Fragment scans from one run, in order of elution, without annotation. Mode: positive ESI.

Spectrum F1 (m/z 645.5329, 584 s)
MZ & int \\
520.5061 & 1000 \\
502.4950 & 985 \\
264.2539 & 914 \\
500.4793 & 609 \\
518.4891 & 607 \\
280.2500 & 471 \\
521.5117 & 425 \\
503.4964 & 421 \\
262.2388 & 421 \\
643.4867 & 318 \\
501.4838 & 262 \\
519.4918 & 260 \\
265.2564 & 217 \\
642.4677 & 137 \\
256.2498 & 98 \\
583.4694 & 91 \\
522.5155 & 82 \\
121.0728 & 81 \\
281.2552 & 77 \\
263.2415 & 66 \\
356.1864 & 65 \\
355.1790 & 65 \\
135.0892 & 64 \\
504.5037 & 61 \\
627.5239 & 59 \\
95.0529 & 53 \\
341.1964 & 47 \\
343.2127 & 44 \\
126.0039 & 40 \\
247.2265 & 39 \\
105.0393 & 37 \\
282.2601 & 37 \\
147.0914 & 36 \\
325.2041 & 36 \\
109.0715 & 34 \\
93.0385 & 34 \\

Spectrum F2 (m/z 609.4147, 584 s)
MZ & int \\
188.0234 & 1000 \\
337.1661 & 904 \\
338.1721 & 822 \\
607.4149 & 803 \\
353.1641 & 459 \\
355.1819 & 454 \\
339.1823 & 453 \\
606.4763 & 427 \\
309.2068 & 407 \\
577.3810 & 317 \\
591.4012 & 316 \\
357.1908 & 285 \\
355.2108 & 278 \\
186.0452 & 217 \\
321.1753 & 197 \\
297.1927 & 189 \\
323.1885 & 188 \\
133.0748 & 181 \\
578.3888 & 179 \\
592.4030 & 154 \\
549.3988 & 147 \\
119.0549 & 144 \\
341.1971 & 141 \\
177.0689 & 132 \\
327.2183 & 131 \\
293.1915 & 126 \\
108.0167 & 123 \\
429.3271 & 122 \\
553.4359 & 121 \\
109.0702 & 118 \\
594.4353 & 116 \\
199.1303 & 112 \\
177.1473 & 110 \\
310.2967 & 109 \\
573.4203 & 109 \\
161.0710 & 108 \\

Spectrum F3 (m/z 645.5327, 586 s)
MZ & int \\
520.5055 & 1000 \\
502.4938 & 921 \\
264.2535 & 892 \\
500.4798 & 575 \\
518.4897 & 556 \\
280.2502 & 452 \\
503.4977 & 446 \\
262.2379 & 424 \\
521.5083 & 334 \\
643.4796 & 280 \\
265.2564 & 246 \\
501.4811 & 188 \\
519.4926 & 176 \\
642.4622 & 170 \\
281.2529 & 118 \\
504.5012 & 83 \\
256.2511 & 65 \\
627.5222 & 63 \\
355.1778 & 60 \\
343.2100 & 59 \\
522.5146 & 57 \\
583.4617 & 57 \\
263.2368 & 48 \\
121.0730 & 46 \\
97.0693 & 43 \\
107.0541 & 43 \\
109.0714 & 42 \\
282.2668 & 41 \\
135.0911 & 41 \\
349.2635 & 40 \\
341.1959 & 39 \\
339.1859 & 39 \\
327.2151 & 37 \\
83.0520 & 35 \\
357.1954 & 34 \\
95.0541 & 33 \\

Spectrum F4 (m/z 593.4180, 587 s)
MZ & int \\
593.4168 & 1000 \\
339.1825 & 489 \\
325.2022 & 311 \\
337.1676 & 305 \\
341.1991 & 186 \\
591.4488 & 148 \\
591.4000 & 124 \\
323.1869 & 94 \\
590.4368 & 90 \\
159.0909 & 83 \\
338.1717 & 69 \\
95.0538 & 62 \\
340.1855 & 61 \\
497.3929 & 60 \\
326.2036 & 53 \\
590.4823 & 49 \\
579.4377 & 43 \\
185.1142 & 41 \\
309.1684 & 40 \\
590.5564 & 40 \\
173.1108 & 39 \\
213.1446 & 38 \\
147.0918 & 36 \\
227.1618 & 36 \\
109.0680 & 35 \\
135.0880 & 34 \\
241.1399 & 33 \\
157.0730 & 33 \\
225.1458 & 32 \\
149.0688 & 31 \\
305.1964 & 30 \\
196.0764 & 30 \\
133.0742 & 29 \\
153.0671 & 29 \\
123.0890 & 28 \\
149.1080 & 28 \\

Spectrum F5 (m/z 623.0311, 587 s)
MZ & int \\
623.0328 & 1000 \\
540.0038 & 893 \\
477.9857 & 375 \\
558.0145 & 300 \\
393.9630 & 215 \\
475.9901 & 213 \\
455.9804 & 183 \\
413.9692 & 174 \\
331.9428 & 126 \\
415.9660 & 91 \\
351.9510 & 79 \\
541.0067 & 78 \\
289.9299 & 55 \\
457.9781 & 54 \\
329.9456 & 45 \\
287.9337 & 45 \\
478.9843 & 41 \\
269.9226 & 41 \\
621.4452 & 39 \\
355.1773 & 38 \\
290.9139 & 38 \\
395.9583 & 37 \\
333.9396 & 37 \\
291.9259 & 36 \\
373.9550 & 36 \\

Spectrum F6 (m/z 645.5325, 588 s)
MZ & int \\
520.5059 & 1000 \\
264.2529 & 930 \\
502.4950 & 888 \\
500.4798 & 483 \\
518.4894 & 446 \\
503.4983 & 435 \\
280.2488 & 420 \\
521.5102 & 406 \\
262.2379 & 391 \\
643.4818 & 347 \\
642.4656 & 205 \\
501.4825 & 182 \\
519.4929 & 155 \\
265.2562 & 150 \\
343.2131 & 129 \\
522.5125 & 83 \\
281.2511 & 76 \\
109.0737 & 65 \\
627.5129 & 63 \\
121.0728 & 63 \\
97.0699 & 57 \\
263.2393 & 54 \\
504.5065 & 52 \\
341.1962 & 51 \\
355.1818 & 47 \\
256.2472 & 46 \\
95.0524 & 46 \\
135.0907 & 42 \\
583.4632 & 41 \\
269.1752 & 41 \\
582.4600 & 41 \\
81.0359 & 40 \\
119.0573 & 39 \\
386.2236 & 39 \\
149.1088 & 35 \\
126.0028 & 33 \\

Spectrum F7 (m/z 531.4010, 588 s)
MZ & int \\
529.4196 & 1000 \\
531.3989 & 378 \\
513.3870 & 171 \\
247.0776 & 57 \\
514.3912 & 49 \\
265.0899 & 42 \\
528.4061 & 40 \\

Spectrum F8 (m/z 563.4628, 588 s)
MZ & int \\
563.4620 & 1000 \\
561.4455 & 197 \\
310.2993 & 106 \\
560.4374 & 68 \\
561.3772 & 68 \\
282.2662 & 49 \\
133.0704 & 36 \\
181.0620 & 35 \\
207.1194 & 34 \\
501.3777 & 33 \\
560.5132 & 33 \\
309.3188 & 30 \\
327.3251 & 29 \\
262.2365 & 27 \\
123.0891 & 23 \\
211.1296 & 23 \\
223.0726 & 21 \\
135.0884 & 20 \\
338.3263 & 20 \\
309.1757 & 20 \\
502.4044 & 20 \\
249.1663 & 19 \\
291.1842 & 19 \\
311.1895 & 18 \\
489.3849 & 18 \\
347.1702 & 18 \\
325.2010 & 18 \\
111.0509 & 17 \\
147.0905 & 17 \\
419.3058 & 17 \\
519.4440 & 17 \\
203.0917 & 17 \\
561.1234 & 17 \\
224.1528 & 16 \\
533.4476 & 16 \\
193.0646 & 16 \\

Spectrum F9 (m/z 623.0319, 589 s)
MZ & int \\
623.0323 & 1000 \\
540.0032 & 978 \\
477.9850 & 353 \\
558.0156 & 297 \\
475.9887 & 185 \\
455.9819 & 180 \\
393.9626 & 171 \\
415.9668 & 134 \\
413.9720 & 132 \\
331.9447 & 120 \\
339.1819 & 96 \\
351.9509 & 92 \\
541.0020 & 81 \\
289.9310 & 78 \\
457.9778 & 66 \\
175.0895 & 59 \\
621.4485 & 54 \\
620.4639 & 51 \\
290.9145 & 48 \\
395.9589 & 47 \\
559.0182 & 46 \\
333.9400 & 45 \\
269.9226 & 42 \\
373.9570 & 42 \\
125.9635 & 42 \\

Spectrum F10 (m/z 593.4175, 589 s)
MZ & int \\
593.4169 & 1000 \\
337.1671 & 209 \\
341.1989 & 85 \\
339.1816 & 58 \\
338.1720 & 48 \\
591.4522 & 28 \\
591.4083 & 23 \\
313.2646 & 21 \\
339.2785 & 16 \\
577.5219 & 12 \\
590.4752 & 11 \\
161.1090 & 11 \\
355.1799 & 10 \\
173.1111 & 10 \\
177.0728 & 10 \\
109.0707 & 10 \\
165.0683 & 10 \\
145.0739 & 9 \\
159.0538 & 9 \\
310.2970 & 9 \\
313.2027 & 9 \\
147.0907 & 9 \\
123.0885 & 8 \\
307.2081 & 8 \\
429.3317 & 8 \\
175.0873 & 7 \\
133.0727 & 7 \\
323.1910 & 7 \\
529.4211 & 7 \\
93.0366 & 7 \\
157.0760 & 7 \\
121.0741 & 7 \\
519.4149 & 6 \\
590.5208 & 6 \\

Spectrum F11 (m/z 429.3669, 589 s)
MZ & int \\
165.0677 & 1000 \\
191.0853 & 201 \\
177.0687 & 200 \\
429.3678 & 179 \\
163.0876 & 179 \\
205.1016 & 165 \\
149.0712 & 135 \\
219.1205 & 107 \\
166.0717 & 105 \\
233.1364 & 78 \\
137.0707 & 53 \\
175.0890 & 47 \\
139.0484 & 46 \\
177.1065 & 43 \\
215.1263 & 39 \\
201.1083 & 37 \\
192.0869 & 36 \\
167.0482 & 35 \\
95.0534 & 34 \\
206.1071 & 32 \\
427.2949 & 31 \\
247.1516 & 30 \\
187.0915 & 30 \\

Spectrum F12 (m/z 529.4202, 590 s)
MZ & int \\
529.4203 & 1000 \\
513.3878 & 427 \\
527.4030 & 271 \\
247.0799 & 170 \\
514.3940 & 167 \\
265.0884 & 72 \\
266.0923 & 34 \\
515.3948 & 33 \\
233.0632 & 33 \\
526.4028 & 32 \\
499.3731 & 29 \\
179.0502 & 28 \\
443.3419 & 26 \\
447.3374 & 24 \\
453.3810 & 21 \\
468.3421 & 20 \\
255.1028 & 19 \\
429.3355 & 19 \\
430.3429 & 19 \\
527.2497 & 19 \\
471.3789 & 18 \\
283.2529 & 18 \\
111.0501 & 17 \\
281.1136 & 17 \\
223.0732 & 17 \\
121.0712 & 16 \\
169.0787 & 16 \\
101.0385 & 16 \\
255.1970 & 16 \\
229.1787 & 15 \\

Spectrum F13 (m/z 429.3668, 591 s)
MZ & int \\
165.0678 & 1000 \\
191.0859 & 164 \\
163.0882 & 160 \\
177.0693 & 156 \\
205.1030 & 138 \\
429.3654 & 120 \\
166.0708 & 101 \\
149.0714 & 95 \\
175.0892 & 74 \\
219.1197 & 63 \\
233.1365 & 45 \\
137.0688 & 45 \\
201.1075 & 38 \\
177.1059 & 37 \\
135.0532 & 36 \\
187.0914 & 32 \\

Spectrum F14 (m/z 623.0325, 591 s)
MZ & int \\
623.0322 & 1000 \\
540.0038 & 883 \\
477.9852 & 298 \\
558.0141 & 269 \\
475.9891 & 174 \\
393.9639 & 167 \\
455.9822 & 148 \\
413.9698 & 138 \\
415.9656 & 123 \\
331.9427 & 95 \\
541.0061 & 74 \\
351.9516 & 67 \\
620.4612 & 53 \\
269.9220 & 48 \\
395.9589 & 42 \\
559.0211 & 39 \\
457.9806 & 39 \\
355.1797 & 38 \\
333.9389 & 37 \\
289.9308 & 36 \\
290.9143 & 36 \\

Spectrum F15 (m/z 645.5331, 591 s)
MZ & int \\
520.5057 & 1000 \\
502.4947 & 975 \\
264.2541 & 826 \\
503.4973 & 414 \\
521.5092 & 364 \\
280.2503 & 364 \\
643.4861 & 317 \\
500.4792 & 267 \\
518.4896 & 237 \\
262.2387 & 229 \\
265.2568 & 179 \\
501.4825 & 109 \\
642.4698 & 103 \\
337.1661 & 92 \\
519.4910 & 89 \\
522.5132 & 81 \\
504.5031 & 76 \\
343.2118 & 69 \\
281.2533 & 59 \\
627.5228 & 55 \\
135.0907 & 54 \\
317.1960 & 49 \\
339.1848 & 48 \\
263.2425 & 41 \\
256.2474 & 41 \\
387.2407 & 40 \\
121.0731 & 39 \\
341.1973 & 35 \\
109.0712 & 34 \\
95.0538 & 32 \\
97.0695 & 31 \\
149.1091 & 30 \\

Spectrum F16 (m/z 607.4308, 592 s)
MZ & int \\
337.1673 & 1000 \\
607.4293 & 501 \\
309.2076 & 248 \\
338.1728 & 235 \\
605.4578 & 165 \\
604.4649 & 98 \\
339.1780 & 57 \\
310.2104 & 47 \\
321.1724 & 41 \\
355.1749 & 38 \\

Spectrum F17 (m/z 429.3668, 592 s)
MZ & int \\
165.0678 & 1000 \\
163.0881 & 199 \\
177.0694 & 191 \\
205.1031 & 171 \\
429.3661 & 155 \\
191.0865 & 136 \\
149.0712 & 117 \\
166.0710 & 112 \\
219.1191 & 77 \\
233.1373 & 65 \\
175.0876 & 58 \\
137.0710 & 51 \\
187.0908 & 50 \\
427.2951 & 42 \\
201.1054 & 41 \\
215.1225 & 39 \\
164.0923 & 36 \\
177.1052 & 35 \\
135.0531 & 34 \\
173.0727 & 33 \\
178.0727 & 32 \\
247.1549 & 31 \\

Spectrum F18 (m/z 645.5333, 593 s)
MZ & int \\
502.4954 & 1000 \\
520.5055 & 969 \\
264.2543 & 714 \\
521.5085 & 403 \\
503.4967 & 374 \\
280.2505 & 357 \\
643.4879 & 288 \\
518.4904 & 283 \\
500.4799 & 236 \\
262.2374 & 202 \\
265.2570 & 169 \\
317.1989 & 119 \\
339.1840 & 106 \\
281.2533 & 97 \\
337.1677 & 96 \\
343.2131 & 90 \\
501.4806 & 87 \\
642.4665 & 83 \\
519.4968 & 82 \\
504.5010 & 79 \\
522.5117 & 62 \\
627.5212 & 53 \\
121.0725 & 53 \\
135.0905 & 51 \\
189.1069 & 51 \\
109.0715 & 44 \\
107.0554 & 40 \\
126.0044 & 39 \\
263.2422 & 38 \\
256.2480 & 37 \\
299.1891 & 35 \\
179.0837 & 34 \\
387.2404 & 30 \\
247.2267 & 30 \\
355.1791 & 30 \\

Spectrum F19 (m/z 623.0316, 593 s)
MZ & int \\
623.0319 & 1000 \\
540.0036 & 814 \\
477.9855 & 285 \\
558.0154 & 208 \\
475.9874 & 156 \\
393.9627 & 134 \\
455.9824 & 134 \\
413.9702 & 106 \\
541.0067 & 97 \\
415.9650 & 88 \\
331.9424 & 80 \\
621.4474 & 67 \\
289.9270 & 62 \\
351.9491 & 57 \\
457.9833 & 43 \\
373.9556 & 38 \\

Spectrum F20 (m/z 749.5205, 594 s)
MZ & int \\
749.5201 & 1000 \\
497.3058 & 166 \\
493.2733 & 76 \\
184.0522 & 60 \\
746.5643 & 50 \\
747.5618 & 46 \\
498.3073 & 41 \\
494.2739 & 25 \\
313.2621 & 23 \\
196.0750 & 11 \\
239.2199 & 11 \\
104.0757 & 11 \\
314.2680 & 10 \\
309.2297 & 9 \\
361.2668 & 8 \\
499.3187 & 8 \\
96.9974 & 7 \\
127.0115 & 7 \\
185.0550 & 7 \\
495.2864 & 7 \\
132.0743 & 7 \\
689.5065 & 7 \\
746.4946 & 7 \\
355.1815 & 6 \\
145.0235 & 6 \\
185.0181 & 6 \\
490.3451 & 6 \\
183.0431 & 6 \\
582.4541 & 5 \\
587.4647 & 5 \\
97.0675 & 5 \\

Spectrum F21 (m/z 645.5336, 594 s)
MZ & int \\
520.5055 & 1000 \\
502.4946 & 885 \\
264.2539 & 808 \\
503.4987 & 381 \\
521.5089 & 376 \\
280.2492 & 365 \\
518.4900 & 251 \\
500.4800 & 240 \\
643.4777 & 235 \\
262.2394 & 179 \\
642.4774 & 151 \\
265.2555 & 148 \\
339.1830 & 145 \\
501.4842 & 91 \\
519.4926 & 84 \\
281.2542 & 79 \\
504.5000 & 72 \\
121.0719 & 69 \\
627.5204 & 63 \\
256.2484 & 62 \\
522.5152 & 61 \\
583.4676 & 57 \\
582.4570 & 55 \\
323.1878 & 55 \\
95.0530 & 47 \\
135.0910 & 46 \\
355.1785 & 43 \\
126.0038 & 41 \\
282.2666 & 37 \\
387.2415 & 37 \\
317.1982 & 33 \\
247.2248 & 32 \\
179.0808 & 32 \\

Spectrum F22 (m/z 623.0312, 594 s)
MZ & int \\
623.0316 & 1000 \\
540.0026 & 747 \\
477.9836 & 298 \\
558.0164 & 236 \\
475.9890 & 170 \\
393.9629 & 145 \\
415.9655 & 135 \\
455.9811 & 133 \\
413.9698 & 98 \\
541.0081 & 93 \\
331.9445 & 69 \\
351.9503 & 64 \\
289.9304 & 57 \\
457.9792 & 48 \\
287.9344 & 37 \\
349.9564 & 37 \\

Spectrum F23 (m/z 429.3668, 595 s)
MZ & int \\
165.0677 & 1000 \\
177.0697 & 154 \\
163.0881 & 140 \\
205.1043 & 136 \\
191.0865 & 119 \\
429.3649 & 99 \\
149.0699 & 93 \\
219.1200 & 83 \\
166.0697 & 74 \\
427.2953 & 60 \\
175.0898 & 56 \\
137.0705 & 53 \\
427.2026 & 39 \\
201.1071 & 38 \\
187.0898 & 34 \\
367.1752 & 33 \\
190.0773 & 32 \\
159.0914 & 31 \\
109.0709 & 30 \\
233.1367 & 30 \\

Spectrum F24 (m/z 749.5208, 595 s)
MZ & int \\
749.5209 & 1000 \\
497.3061 & 155 \\
493.2749 & 74 \\
498.3079 & 47 \\
184.0520 & 20 \\
313.2637 & 20 \\
746.5609 & 19 \\
747.5629 & 16 \\
494.2754 & 14 \\
239.2201 & 11 \\
475.3235 & 7 \\
499.3100 & 7 \\
203.0334 & 6 \\
309.2302 & 6 \\
185.0206 & 5 \\

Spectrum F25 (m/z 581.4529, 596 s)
MZ & int \\
325.2028 & 1000 \\
581.4526 & 544 \\
326.2062 & 207 \\
579.4365 & 141 \\
307.1904 & 50 \\
323.1866 & 47 \\
578.4265 & 40 \\
327.2149 & 37 \\
161.1096 & 30 \\

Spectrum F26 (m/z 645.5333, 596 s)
MZ & int \\
502.4942 & 1000 \\
520.5055 & 980 \\
264.2538 & 813 \\
339.1831 & 589 \\
503.4981 & 433 \\
521.5105 & 423 \\
280.2496 & 367 \\
518.4902 & 258 \\
500.4787 & 249 \\
643.4843 & 236 \\
262.2368 & 207 \\
265.2577 & 156 \\
340.1871 & 142 \\
642.4726 & 124 \\
519.4955 & 100 \\
504.5056 & 91 \\
501.4832 & 88 \\
583.4639 & 80 \\
281.2528 & 77 \\
323.1875 & 73 \\
627.5236 & 68 \\
121.0744 & 61 \\
522.5120 & 53 \\
343.2134 & 53 \\
341.1945 & 49 \\
179.0824 & 46 \\
256.2491 & 45 \\
317.1995 & 44 \\
584.4732 & 40 \\
107.0567 & 34 \\
135.0890 & 32 \\
147.0933 & 32 \\
167.0473 & 32 \\
266.2612 & 31 \\
123.0902 & 31 \\
83.0527 & 31 \\

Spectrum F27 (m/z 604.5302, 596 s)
MZ & int \\
601.4754 & 1000 \\
267.1952 & 620 \\
227.1627 & 451 \\
602.4800 & 421 \\
133.0740 & 365 \\
339.1836 & 328 \\
173.1103 & 323 \\
121.0728 & 321 \\
161.1080 & 299 \\
159.0950 & 292 \\
211.1293 & 283 \\
602.5328 & 277 \\
327.2188 & 275 \\
171.0929 & 272 \\
145.0753 & 270 \\
285.2077 & 263 \\
157.0774 & 239 \\
185.1109 & 230 \\
197.1131 & 208 \\
147.0905 & 186 \\
338.1720 & 181 \\
337.1675 & 156 \\
105.0397 & 156 \\
345.2279 & 152 \\
107.0560 & 148 \\
199.1279 & 141 \\
239.1602 & 139 \\
169.0786 & 138 \\
163.0908 & 132 \\
93.0363 & 131 \\
135.0917 & 130 \\
203.1241 & 130 \\
143.0592 & 128 \\
189.1444 & 122 \\
225.1481 & 122 \\
268.1984 & 115 \\

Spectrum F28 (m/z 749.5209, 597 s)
MZ & int \\
749.5206 & 1000 \\
497.3057 & 171 \\
493.2740 & 75 \\
498.3085 & 49 \\
313.2624 & 24 \\
494.2761 & 22 \\
746.5596 & 8 \\
499.3124 & 8 \\
475.3247 & 8 \\
184.0526 & 8 \\
239.2197 & 7 \\
747.5626 & 7 \\
314.2668 & 6 \\
309.2321 & 6 \\

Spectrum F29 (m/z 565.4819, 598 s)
MZ & int \\
313.2620 & 1000 \\
314.2661 & 227 \\
309.2302 & 197 \\
547.4687 & 81 \\
217.1772 & 61 \\
257.2305 & 61 \\
239.2208 & 57 \\
95.0539 & 52 \\
310.2345 & 48 \\
109.0711 & 40 \\
235.1904 & 39 \\
310.2998 & 31 \\

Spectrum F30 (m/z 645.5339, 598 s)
MZ & int \\
520.5054 & 1000 \\
502.4951 & 939 \\
264.2545 & 840 \\
521.5100 & 466 \\
503.4980 & 401 \\
280.2507 & 398 \\
643.4824 & 367 \\
642.4764 & 362 \\
643.4478 & 261 \\
500.4811 & 206 \\
518.4907 & 204 \\
339.1835 & 173 \\
317.1992 & 171 \\
262.2383 & 158 \\
265.2580 & 140 \\
343.2140 & 114 \\
519.4932 & 91 \\
281.2550 & 82 \\
504.4989 & 80 \\
522.5125 & 72 \\
121.0739 & 70 \\
501.4845 & 70 \\
627.5179 & 64 \\
583.4675 & 60 \\
135.0894 & 54 \\
340.1866 & 51 \\
582.4548 & 48 \\
189.1066 & 48 \\
299.1856 & 45 \\
318.2078 & 43 \\
266.2654 & 42 \\
149.1080 & 40 \\
256.2497 & 40 \\
97.0695 & 39 \\
95.0536 & 37 \\
175.0918 & 36 \\

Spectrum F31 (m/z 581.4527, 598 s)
MZ & int \\
581.4544 & 1000 \\
325.2030 & 729 \\
579.4360 & 410 \\
326.2072 & 185 \\
323.1882 & 110 \\
578.4296 & 48 \\
203.0833 & 39 \\
159.0938 & 38 \\
123.0518 & 32 \\
324.1928 & 30 \\
327.2190 & 30 \\
578.6562 & 30 \\
327.1876 & 30 \\
95.0526 & 30 \\
267.1937 & 29 \\
121.0730 & 24 \\
215.1209 & 23 \\
329.1982 & 23 \\
235.1909 & 22 \\
81.0344 & 22 \\

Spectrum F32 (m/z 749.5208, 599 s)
MZ & int \\
749.5203 & 1000 \\
497.3053 & 192 \\
493.2733 & 103 \\
498.3092 & 56 \\
746.5596 & 42 \\
313.2614 & 33 \\
494.2796 & 28 \\
184.0519 & 24 \\
747.5692 & 22 \\
239.2218 & 10 \\
475.3254 & 10 \\
185.0209 & 9 \\
581.4485 & 9 \\
499.3130 & 8 \\
309.2283 & 7 \\
243.0670 & 7 \\
104.0756 & 7 \\
314.2661 & 6 \\
361.2630 & 6 \\

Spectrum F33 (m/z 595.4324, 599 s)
MZ & int \\
595.4328 & 1000 \\
339.1819 & 78 \\
593.4517 & 31 \\
341.1999 & 25 \\
577.4229 & 23 \\
325.2029 & 22 \\
340.1856 & 19 \\
343.2127 & 16 \\
335.2450 & 11 \\
342.2034 & 10 \\
321.1717 & 9 \\
592.6762 & 9 \\
283.1539 & 8 \\
109.0728 & 7 \\
593.6795 & 7 \\
337.1682 & 6 \\
579.4372 & 6 \\
553.4213 & 6 \\
578.4296 & 6 \\
161.0734 & 6 \\
592.4906 & 5 \\
317.1990 & 5 \\
592.4661 & 5 \\

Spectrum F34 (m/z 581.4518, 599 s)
MZ & int \\
581.4528 & 1000 \\
325.2012 & 218 \\
579.4367 & 189 \\
323.1881 & 92 \\
326.2044 & 40 \\
327.2191 & 35 \\
578.4210 & 28 \\
159.0938 & 20 \\
105.0406 & 19 \\
91.0226 & 16 \\
119.0570 & 15 \\
324.1909 & 14 \\
578.5901 & 13 \\
329.2346 & 11 \\
296.3180 & 11 \\
185.1118 & 11 \\
327.1845 & 10 \\
579.3175 & 10 \\
145.0756 & 9 \\
173.1104 & 9 \\
135.0927 & 9 \\
203.0863 & 9 \\
123.0896 & 9 \\
107.0562 & 9 \\
175.0908 & 9 \\
121.0718 & 9 \\
199.1250 & 8 \\
267.1949 & 8 \\
343.2120 & 8 \\
109.0713 & 7 \\
578.6506 & 7 \\
341.1992 & 7 \\
161.1120 & 7 \\
179.0830 & 7 \\
313.2625 & 7 \\
269.2100 & 7 \\

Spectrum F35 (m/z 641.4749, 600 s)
MZ & int \\
641.4758 & 1000 \\
520.5071 & 137 \\
502.4951 & 134 \\
581.4538 & 113 \\
639.4594 & 110 \\
264.2543 & 100 \\
518.4886 & 51 \\
582.4592 & 51 \\
500.4810 & 40 \\
280.2501 & 39 \\
383.2137 & 35 \\
385.2264 & 30 \\
503.4983 & 27 \\
339.1846 & 27 \\
355.1814 & 26 \\
262.2373 & 24 \\
317.1974 & 24 \\
638.5352 & 20 \\
638.4466 & 19 \\
519.4963 & 19 \\
579.4406 & 17 \\
369.1949 & 14 \\
583.4695 & 14 \\
339.2173 & 13 \\
501.4822 & 12 \\
325.2032 & 12 \\
521.5100 & 11 \\
627.5219 & 10 \\
109.0713 & 10 \\
163.1265 & 10 \\
323.1862 & 10 \\
299.1905 & 10 \\
386.2365 & 10 \\
135.0892 & 9 \\
341.2044 & 9 \\
384.2112 & 9 \\

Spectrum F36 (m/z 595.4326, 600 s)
MZ & int \\
595.4323 & 1000 \\
339.1826 & 55 \\
577.4218 & 24 \\
593.4514 & 13 \\
340.1852 & 12 \\
593.4191 & 12 \\
341.1977 & 12 \\
578.4261 & 10 \\
325.2038 & 10 \\
161.0711 & 10 \\
343.2145 & 9 \\
283.1555 & 9 \\
321.1696 & 9 \\
337.1669 & 6 \\
335.2448 & 5 \\
592.4482 & 5 \\

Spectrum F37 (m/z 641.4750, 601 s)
MZ & int \\
641.4750 & 1000 \\
581.4534 & 118 \\
502.4958 & 104 \\
639.4577 & 101 \\
264.2538 & 100 \\
520.5059 & 97 \\
355.1786 & 65 \\
500.4770 & 41 \\
582.4543 & 41 \\
262.2399 & 36 \\
280.2485 & 35 \\
383.2095 & 30 \\
518.4907 & 30 \\
385.2260 & 28 \\
356.1820 & 19 \\
638.5294 & 18 \\
583.4640 & 17 \\
521.5113 & 16 \\
325.2034 & 16 \\
501.4853 & 14 \\
339.2191 & 13 \\
579.4375 & 13 \\
386.2334 & 13 \\
339.1819 & 11 \\
638.4438 & 10 \\
387.2413 & 10 \\
503.5001 & 9 \\
265.2570 & 9 \\
323.1850 & 9 \\
519.4932 & 7 \\
119.0578 & 7 \\
135.0884 & 7 \\
159.0932 & 7 \\
384.2204 & 6 \\
121.0719 & 6 \\
580.4479 & 6 \\

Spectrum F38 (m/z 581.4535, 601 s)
MZ & int \\
581.4533 & 1000 \\
325.2020 & 165 \\
579.4356 & 80 \\
323.1870 & 77 \\
326.2056 & 31 \\
327.2173 & 16 \\
324.1911 & 14 \\
145.0757 & 11 \\
578.4281 & 10 \\
203.0817 & 10 \\
327.1858 & 10 \\
109.0706 & 10 \\
81.0350 & 9 \\
119.0567 & 9 \\
121.0723 & 8 \\
225.1490 & 7 \\
579.3474 & 7 \\
147.0902 & 7 \\
135.0920 & 7 \\
159.0901 & 7 \\
235.1906 & 6 \\
131.0560 & 6 \\
171.0909 & 6 \\
213.1469 & 6 \\
267.1986 & 6 \\
109.0375 & 5 \\
175.1218 & 5 \\
105.0391 & 5 \\
79.0195 & 5 \\
245.1689 & 5 \\
282.2649 & 5 \\

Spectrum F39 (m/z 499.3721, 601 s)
MZ & int \\
467.3461 & 1000 \\
468.3476 & 329 \\
452.3257 & 221 \\
499.3717 & 207 \\
497.2699 & 135 \\
424.3263 & 132 \\
235.1109 & 80 \\
497.2263 & 75 \\
221.0949 & 74 \\
233.0598 & 74 \\
469.3568 & 72 \\
223.0721 & 56 \\
237.1514 & 56 \\
160.1062 & 49 \\
401.2947 & 49 \\
453.3282 & 49 \\
325.1507 & 48 \\
201.0354 & 47 \\
147.0922 & 44 \\
255.1402 & 44 \\

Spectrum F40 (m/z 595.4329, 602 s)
MZ & int \\
595.4319 & 1000 \\
593.4151 & 130 \\
339.1830 & 83 \\
337.1681 & 50 \\
341.1977 & 47 \\
340.1854 & 19 \\
343.2184 & 16 \\
592.6741 & 16 \\
577.4164 & 13 \\
282.2551 & 13 \\
159.0906 & 13 \\
593.6767 & 13 \\
81.0352 & 12 \\
556.5031 & 11 \\
592.4812 & 10 \\
281.2542 & 10 \\
161.0735 & 10 \\
119.0578 & 10 \\
497.3632 & 9 \\
95.0554 & 9 \\
258.2143 & 9 \\
109.0718 & 9 \\
108.0570 & 9 \\
299.1840 & 9 \\
121.0731 & 9 \\
557.5071 & 9 \\
321.1699 & 8 \\
283.1533 & 8 \\
133.0762 & 8 \\
355.1816 & 8 \\
579.4285 & 8 \\
578.4169 & 8 \\
109.0326 & 7 \\
145.0725 & 7 \\
335.2442 & 7 \\
160.0962 & 7 \\

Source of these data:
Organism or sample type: Sarcophyton glaucum
Acquired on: maXis
Method: C18 reverse phase, ESI positive, maXis
Material: soft coral tissue, dried
Latitude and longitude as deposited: 7.54 N, 134.47 E
Extract: dichloromethane-methanol (1:1)
Genotype: clade D
Project: Sarcophyton coral samples from Palau
